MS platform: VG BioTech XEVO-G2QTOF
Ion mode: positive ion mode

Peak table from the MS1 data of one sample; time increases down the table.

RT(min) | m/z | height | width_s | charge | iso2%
4.67 | 569.348 | 7.9e2 | 1 | - | -
4.67 | 1338.514 | 5.3e2 | 1 | 1 | -
4.67 | 641.273 | 1.0e3 | 1 | - | -
4.67 | 1408.687 | 9.7e2 | 1 | - | -
4.67 | 303.233 | 5.0e2 | 1 | - | -
4.67 | 169.088 | 8.6e2 | 1 | - | -
4.67 | 769.326 | 7.4e2 | 1 | - | -
4.67 | 330.248 | 5.6e2 | 3 | - | -
4.67 | 193.159 | 5.5e2 | 3 | - | -
4.67 | 495.167 | 5.0e2 | 1 | - | -
4.68 | 325.113 | 1.3e3 | 4 | - | -
4.68 | 587.358 | 1.2e3 | 3 | 1 | -
4.68 | 595.302 | 9.2e2 | 2 | 1 | -
4.68 | 251.178 | 8.0e2 | 4 | - | -
4.68 | 624.384 | 7.2e2 | 1 | - | -
4.68 | 593.300 | 1.5e3 | 3 | - | -
4.68 | 119.085 | 6.0e2 | 4 | - | -
4.68 | 287.238 | 5.7e2 | 4 | - | -
4.68 | 783.419 | 1.5e3 | 3 | 1 | -
4.68 | 175.148 | 1.4e3 | 4 | - | -
4.68 | 553.299 | 8.0e2 | 3 | - | -
4.68 | 769.309 | 7.8e2 | 2 | 1 | -
4.68 | 387.271 | 5.2e2 | 3 | - | -
4.68 | 783.408 | 1.6e3 | 2 | 1 | -
4.68 | 299.237 | 1.2e3 | 3 | - | -
4.68 | 585.342 | 1.2e3 | 2 | - | -
4.68 | 621.375 | 8.4e2 | 2 | - | -
4.68 | 305.247 | 8.4e2 | 3 | - | -
4.68 | 291.211 | 7.4e2 | 3 | - | -
4.68 | 281.229 | 6.4e2 | 2 | - | -
4.68 | 621.364 | 1.2e3 | 3 | 1 | -
4.68 | 406.281 | 1.2e3 | 3 | - | -
4.68 | 765.409 | 1.1e3 | 3 | - | -
4.68 | 271.205 | 5.2e2 | 4 | - | -
4.68 | 310.220 | 5.2e2 | 2 | - | -
4.71 | 533.220 | 1.4e3 | 3 | - | -
4.71 | 461.239 | 1.0e3 | 3 | - | -
4.71 | 552.224 | 6.2e2 | 2 | - | -
4.71 | 219.173 | 5.2e2 | 3 | - | -
4.71 | 453.262 | 7.8e2 | 3 | - | -
4.71 | 269.189 | 6.4e2 | 3 | - | -
4.71 | 221.189 | 7.1e2 | 3 | - | -
4.71 | 365.143 | 5.9e2 | 3 | - | -
4.71 | 739.347 | 5.5e2 | 4 | - | -
4.71 | 267.173 | 5.4e2 | 3 | - | -
4.71 | 929.436 | 5.0e2 | 1 | - | -
4.71 | 143.070 | 5.0e2 | 2 | - | -
4.71 | 303.231 | 1.2e3 | 3 | - | -
4.71 | 552.233 | 8.2e2 | 1 | 1 | -
4.71 | 784.408 | 5.9e2 | 1 | - | -
4.71 | 330.132 | 5.1e2 | 1 | - | -
4.71 | 567.225 | 9.5e2 | 1 | - | -
4.71 | 755.321 | 9.2e2 | 2 | - | -
4.71 | 487.268 | 5.6e2 | 3 | - | -
4.71 | 201.163 | 5.4e2 | 2 | - | -
4.71 | 576.299 | 5.3e2 | 2 | - | -
4.72 | 552.243 | 5.4e2 | 1 | 1 | -
4.72 | 469.259 | 9.3e2 | 3 | 1 | -
4.72 | 439.289 | 7.4e2 | 1 | - | -
4.72 | 569.239 | 5.2e2 | 2 | - | -
4.72 | 783.407 | 5.7e2 | 1 | - | -
4.72 | 755.346 | 7.3e2 | 1 | - | -
4.72 | 460.310 | 5.5e2 | 1 | - | -
4.72 | 435.248 | 5.2e2 | 1 | - | -
4.73 | 642.270 | 7.5e2 | 1 | - | -
4.73 | 643.274 | 5.1e2 | 1 | - | -
4.73 | 207.064 | 6.8e2 | 3 | - | -
4.73 | 626.305 | 6.4e2 | 1 | - | -
4.73 | 591.269 | 5.9e2 | 1 | - | -
4.73 | 405.290 | 5.7e2 | 1 | - | -
4.74 | 755.336 | 1.0e3 | 2 | - | -
4.74 | 1064.482 | 6.2e2 | 1 | - | -
4.74 | 231.050 | 6.0e2 | 3 | - | -
4.74 | 441.202 | 9.9e2 | 2 | - | -
4.74 | 327.227 | 7.8e2 | 1 | - | -
4.74 | 337.165 | 7.0e2 | 3 | - | -
4.75 | 913.411 | 1.2e3 | 1 | 1 | -
4.75 | 755.326 | 8.5e2 | 1 | - | -
4.75 | 679.366 | 5.6e2 | 3 | - | -
4.75 | 606.254 | 6.5e2 | 1 | - | -
4.75 | 497.162 | 5.1e2 | 2 | - | -
4.75 | 1096.473 | 7.4e2 | 1 | 1 | -
4.75 | 497.170 | 5.4e2 | 1 | - | -
4.75 | 567.240 | 5.9e2 | 1 | - | -
4.75 | 459.213 | 1.6e3 | 3 | - | -
4.75 | 134.104 | 5.9e2 | 3 | - | -
4.75 | 173.132 | 9.1e2 | 3 | - | -
4.75 | 496.166 | 6.8e2 | 1 | - | -
4.75 | 213.185 | 5.7e2 | 3 | - | -
4.75 | 207.065 | 5.6e2 | 4 | - | -
4.76 | 913.405 | 9.2e2 | 1 | - | -
4.76 | 303.235 | 5.5e2 | 2 | - | -
4.76 | 1066.503 | 8.0e2 | 2 | 1 | -
4.76 | 149.132 | 7.2e2 | 4 | - | -
4.76 | 809.426 | 6.1e2 | 1 | - | -
4.76 | 1152.586 | 5.8e2 | 1 | - | -
4.76 | 451.252 | 5.5e2 | 2 | - | -
4.76 | 1064.498 | 5.5e2 | 1 | - | -
4.76 | 827.441 | 9.1e2 | 3 | - | -
4.76 | 971.494 | 6.6e2 | 2 | 1 | -
4.77 | 311.235 | 8.5e2 | 2 | - | -
4.77 | 755.333 | 7.5e2 | 1 | - | -
4.77 | 241.201 | 6.1e2 | 2 | - | -
4.77 | 594.290 | 5.7e2 | 1 | - | -
4.77 | 444.318 | 5.2e2 | 3 | - | -
4.77 | 754.326 | 9.0e2 | 1 | - | -
4.77 | 783.378 | 9.0e2 | 1 | 1 | -
4.77 | 403.163 | 5.3e2 | 1 | - | -
4.77 | 1153.550 | 9.1e2 | 3 | - | -
4.77 | 367.120 | 7.3e2 | 2 | - | -
4.77 | 604.255 | 6.3e2 | 1 | - | -
4.77 | 195.065 | 6.0e2 | 4 | - | -
4.77 | 335.112 | 1.0e3 | 3 | - | -
4.78 | 426.310 | 8.8e2 | 2 | 1 | -
4.78 | 882.316 | 7.5e2 | 2 | - | -
4.78 | 785.425 | 7.0e2 | 2 | - | -
4.78 | 755.316 | 5.9e2 | 2 | - | -
4.78 | 408.295 | 5.4e2 | 2 | - | -
4.78 | 442.307 | 5.3e2 | 1 | - | -
4.78 | 443.314 | 1.4e3 | 3 | - | -
4.78 | 785.442 | 5.8e2 | 1 | - | -
4.78 | 109.028 | 5.1e2 | 2 | - | -
4.78 | 145.049 | 5.1e2 | 2 | - | -
4.78 | 471.273 | 1.4e3 | 2 | - | -
4.78 | 569.240 | 1.4e3 | 3 | - | -
4.78 | 971.481 | 1.1e3 | 2 | - | -
4.78 | 781.362 | 5.8e2 | 2 | 1 | -
4.78 | 303.230 | 5.6e2 | 3 | - | -
4.78 | 459.274 | 5.4e2 | 3 | - | -
4.78 | 453.263 | 1.3e3 | 2 | - | -
4.78 | 460.313 | 9.4e2 | 3 | - | -
4.79 | 489.284 | 8.2e2 | 2 | - | -
4.79 | 472.283 | 5.4e2 | 1 | - | -
4.79 | 783.390 | 5.4e2 | 1 | 1 | -
4.79 | 197.121 | 9.0e2 | 1 | - | -
4.79 | 187.096 | 7.4e2 | 2 | - | -
4.79 | 501.229 | 6.4e2 | 1 | - | -
4.79 | 192.143 | 1.1e3 | 1 | - | -
4.79 | 1152.575 | 6.7e2 | 1 | - | -
4.79 | 1226.601 | 5.0e2 | 1 | - | -
4.79 | 572.267 | 1.1e3 | 3 | 1 | -
4.79 | 487.268 | 1.1e3 | 3 | 1 | -
4.79 | 783.368 | 6.0e2 | 2 | 1 | -
4.79 | 755.338 | 5.2e2 | 1 | - | -
4.79 | 454.269 | 5.0e2 | 1 | - | -
4.79 | 1225.614 | 1.0e3 | 2 | - | -
4.79 | 640.288 | 9.6e2 | 1 | - | -
4.79 | 151.074 | 6.4e2 | 1 | - | -
4.79 | 971.500 | 5.3e2 | 1 | - | -
4.79 | 406.203 | 5.1e2 | 2 | - | -
4.79 | 613.307 | 9.3e2 | 3 | - | -
4.79 | 594.307 | 6.3e2 | 1 | - | -
4.80 | 621.366 | 6.0e2 | 2 | - | -
4.80 | 325.113 | 5.3e2 | 3 | - | -
4.80 | 495.154 | 6.8e2 | 1 | - | -
4.80 | 1066.493 | 5.9e2 | 2 | - | -
4.80 | 483.301 | 5.4e2 | 1 | - | -
4.80 | 570.254 | 5.2e2 | 1 | - | -
4.80 | 471.271 | 1.0e3 | 1 | - | -
4.80 | 123.117 | 6.8e2 | 2 | - | -
4.80 | 404.188 | 5.8e2 | 4 | - | -
4.80 | 1151.573 | 1.0e3 | 1 | - | -
4.80 | 151.111 | 6.5e2 | 2 | - | -
4.80 | 1333.184 | 5.5e2 | 1 | - | -
4.80 | 151.077 | 5.0e2 | 1 | - | -
4.80 | 1196.542 | 5.0e2 | 2 | - | -
4.80 | 197.117 | 1.2e3 | 2 | - | -
4.80 | 367.123 | 9.3e2 | 1 | - | -
4.80 | 210.157 | 6.7e2 | 1 | - | -
4.80 | 395.323 | 5.2e2 | 1 | - | -
4.81 | 753.324 | 7.0e2 | 1 | - | -
4.81 | 219.173 | 5.1e2 | 3 | - | -
4.81 | 971.476 | 5.6e2 | 1 | - | -
4.81 | 591.290 | 8.8e2 | 1 | - | -
4.81 | 645.361 | 7.9e2 | 3 | - | -
4.81 | 471.279 | 7.5e2 | 1 | - | -
4.81 | 569.252 | 5.8e2 | 2 | - | -
4.81 | 1000.456 | 1.6e3 | 2 | - | -
4.81 | 1152.456 | 7.1e2 | 1 | - | -
4.81 | 415.137 | 5.4e2 | 2 | - | -
4.81 | 573.272 | 5.2e2 | 1 | - | -
4.81 | 591.278 | 7.5e2 | 3 | - | -
4.82 | 425.300 | 7.3e2 | 2 | - | -
4.82 | 179.107 | 7.2e2 | 1 | - | -
4.82 | 1081.496 | 6.6e2 | 1 | - | -
4.82 | 329.241 | 5.0e2 | 1 | - | -
4.82 | 988.482 | 1.1e3 | 3 | - | -
4.82 | 1126.527 | 7.0e2 | 1 | - | -
4.82 | 247.170 | 6.6e2 | 2 | - | -
4.82 | 443.307 | 5.7e2 | 1 | - | -
4.82 | 205.071 | 1.6e3 | 6 | - | -
4.82 | 187.060 | 1.4e3 | 3 | - | -
4.82 | 563.244 | 1.3e3 | 1 | - | -
4.82 | 805.314 | 5.4e2 | 3 | - | -
4.82 | 1126.544 | 9.9e2 | 2 | 1 | -
4.82 | 125.095 | 8.8e2 | 3 | - | -
4.82 | 1001.460 | 6.9e2 | 2 | 1 | -
4.82 | 570.249 | 9.2e2 | 3 | 1 | -
4.82 | 145.047 | 5.4e2 | 2 | - | -
4.82 | 251.177 | 5.1e2 | 1 | - | -
